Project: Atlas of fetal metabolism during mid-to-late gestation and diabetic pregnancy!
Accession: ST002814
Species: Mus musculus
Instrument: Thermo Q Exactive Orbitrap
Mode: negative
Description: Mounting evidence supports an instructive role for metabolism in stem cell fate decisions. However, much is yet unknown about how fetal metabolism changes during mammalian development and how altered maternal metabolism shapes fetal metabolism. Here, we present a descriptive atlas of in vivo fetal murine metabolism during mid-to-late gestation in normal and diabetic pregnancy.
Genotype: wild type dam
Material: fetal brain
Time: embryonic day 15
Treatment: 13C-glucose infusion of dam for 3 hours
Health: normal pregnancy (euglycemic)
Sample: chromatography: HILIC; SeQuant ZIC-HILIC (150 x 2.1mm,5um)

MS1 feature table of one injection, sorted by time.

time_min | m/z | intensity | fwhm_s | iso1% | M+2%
1.58 | 94.0666 | 4.2e4 | 11 | - | -
1.58 | 87.8362 | 4.1e4 | 14 | - | -
1.58 | 91.0623 | 3.2e4 | 14 | - | -
1.63 | 255.1271 | 1.7e5 | 15 | - | -
1.63 | 91.1759 | 1.4e5 | 21 | - | -
1.63 | 311.2945 | 1.3e5 | 29 | - | -
1.63 | 305.2477 | 9.7e4 | 29 | - | -
1.63 | 326.2692 | 9.1e4 | 20 | - | -
1.63 | 838.5222 | 8.9e4 | 26 | - | -
1.63 | 511.1481 | 8.2e4 | 20 | - | -
1.63 | 485.4096 | 7.8e4 | 32 | - | -
1.63 | 373.2584 | 7.8e4 | 23 | - | -
1.63 | 283.1915 | 7.2e4 | 26 | - | -
1.63 | 555.2712 | 6.2e4 | 26 | - | -
1.63 | 871.4667 | 6.1e4 | 17 | - | -
1.63 | 297.2792 | 6.0e4 | 29 | - | -
1.63 | 806.5890 | 6.0e4 | 35 | - | -
1.63 | 276.2326 | 5.5e4 | 18 | - | -
1.63 | 373.2948 | 5.3e4 | 15 | - | -
1.63 | 251.2007 | 5.3e4 | 15 | - | -
1.63 | 763.5583 | 5.0e4 | 30 | - | -
1.63 | 898.6102 | 3.9e4 | 17 | - | -
1.68 | 280.3137 | 2.1e5 | 29 | - | -
1.68 | 296.2585 | 2.0e5 | 23 | - | -
1.68 | 255.3400 | 1.9e5 | 23 | - | -
1.68 | 271.2270 | 1.8e5 | 17 | - | -
1.68 | 211.1328 | 1.7e5 | 18 | - | -
1.68 | 280.2766 | 1.7e5 | 23 | - | -
1.68 | 269.1388 | 1.6e5 | 18 | - | -
1.68 | 226.2165 | 1.4e5 | 21 | - | -
1.68 | 294.2427 | 1.3e5 | 23 | - | -
1.68 | 599.3186 | 1.1e5 | 24 | - | -
1.68 | 401.1593 | 1.1e5 | 21 | - | -
1.68 | 248.0792 | 1.1e5 | 26 | - | -
1.68 | 182.9712 | 9.5e4 | 407 | - | -
1.68 | 356.2798 | 8.9e4 | 23 | - | -
1.68 | 462.2983 | 8.4e4 | 27 | - | -
1.68 | 99.0800 | 8.4e4 | 21 | - | -
1.68 | 750.5386 | 8.1e4 | 32 | - | -
1.68 | 244.1368 | 8.0e4 | 15 | - | -
1.68 | 280.2843 | 7.6e4 | 23 | - | -
1.68 | 70.0660 | 7.2e4 | 23 | - | -
1.68 | 241.1801 | 6.4e4 | 18 | - | -
1.68 | 619.2870 | 6.3e4 | 24 | - | -
1.68 | 223.0274 | 6.0e4 | 29 | - | -
1.68 | 340.2484 | 6.0e4 | 17 | - | -
1.68 | 849.6008 | 5.5e4 | 41 | - | -
1.68 | 313.2374 | 5.1e4 | 17 | - | -
1.68 | 249.1489 | 4.6e4 | 44 | - | -
1.68 | 243.1958 | 4.4e4 | 15 | - | -
1.73 | 280.2112 | 2.0e5 | 27 | - | -
1.73 | 280.3876 | 1.8e5 | 17 | - | -
1.73 | 265.1073 | 1.8e5 | 18 | - | -
1.73 | 308.2222 | 1.6e5 | 24 | - | -
1.73 | 283.2100 | 1.6e5 | 35 | - | -
1.73 | 524.2975 | 1.5e5 | 23 | - | -
1.73 | 385.1648 | 1.5e5 | 21 | - | -
1.73 | 308.2949 | 1.4e5 | 29 | - | -
1.73 | 250.0746 | 1.2e5 | 15 | - | -
1.73 | 253.1439 | 1.1e5 | 21 | - | -
1.73 | 183.0283 | 1.0e5 | 67 | - | -
1.73 | 213.1485 | 8.8e4 | 21 | - | -
1.73 | 800.5592 | 8.2e4 | 24 | 48 | -
1.73 | 90.9519 | 8.0e4 | 12 | - | -
1.73 | 199.1331 | 7.6e4 | 30 | - | -
1.73 | 804.5746 | 7.1e4 | 41 | - | -
1.73 | 198.1851 | 6.9e4 | 15 | - | -
1.73 | 201.1484 | 6.1e4 | 18 | - | -
1.73 | 280.3281 | 5.8e4 | 18 | - | -
1.73 | 285.2061 | 4.3e4 | 18 | - | -
1.73 | 287.2218 | 4.2e4 | 12 | - | -
1.73 | 428.1827 | 3.9e4 | 12 | - | -
1.73 | 742.5370 | 3.8e4 | 44 | - | -
1.78 | 436.2819 | 1.8e5 | 24 | 29 | -
1.78 | 478.2923 | 1.8e5 | 27 | 27 | -
1.78 | 155.1063 | 1.4e5 | 21 | - | -
1.78 | 343.1905 | 1.4e5 | 21 | - | -
1.78 | 280.1370 | 1.3e5 | 23 | - | -
1.78 | 326.2325 | 1.2e5 | 24 | - | -
1.78 | 580.3234 | 1.1e5 | 18 | - | -
1.78 | 604.3236 | 8.6e4 | 27 | - | -
1.78 | 270.1162 | 7.2e4 | 12 | - | -
1.78 | 182.9696 | 6.6e4 | 104 | - | -
1.78 | 169.1220 | 6.0e4 | 27 | - | -
1.78 | 341.2797 | 5.8e4 | 24 | - | -
1.78 | 522.2820 | 4.8e4 | 18 | - | -
1.78 | 306.2066 | 4.4e4 | 21 | - | -
1.78 | 166.0391 | 4.1e4 | 15 | - | -
1.78 | 210.1487 | 4.1e4 | 15 | - | -
1.78 | 207.1651 | 3.0e4 | 15 | - | -
1.83 | 554.3074 | 1.5e5 | 21 | - | -
1.83 | 409.2346 | 1.4e5 | 24 | - | -
1.83 | 141.0906 | 9.4e4 | 21 | - | -
1.83 | 464.3133 | 8.3e4 | 21 | - | -
1.83 | 280.3196 | 7.4e4 | 30 | - | -
1.83 | 185.1170 | 6.7e4 | 27 | - | -
1.83 | 143.0873 | 6.3e4 | 12 | - | -
1.83 | 99.0436 | 5.7e4 | 24 | - | -
1.83 | 450.2615 | 5.6e4 | 18 | - | -
1.83 | 200.0917 | 5.6e4 | 18 | - | -
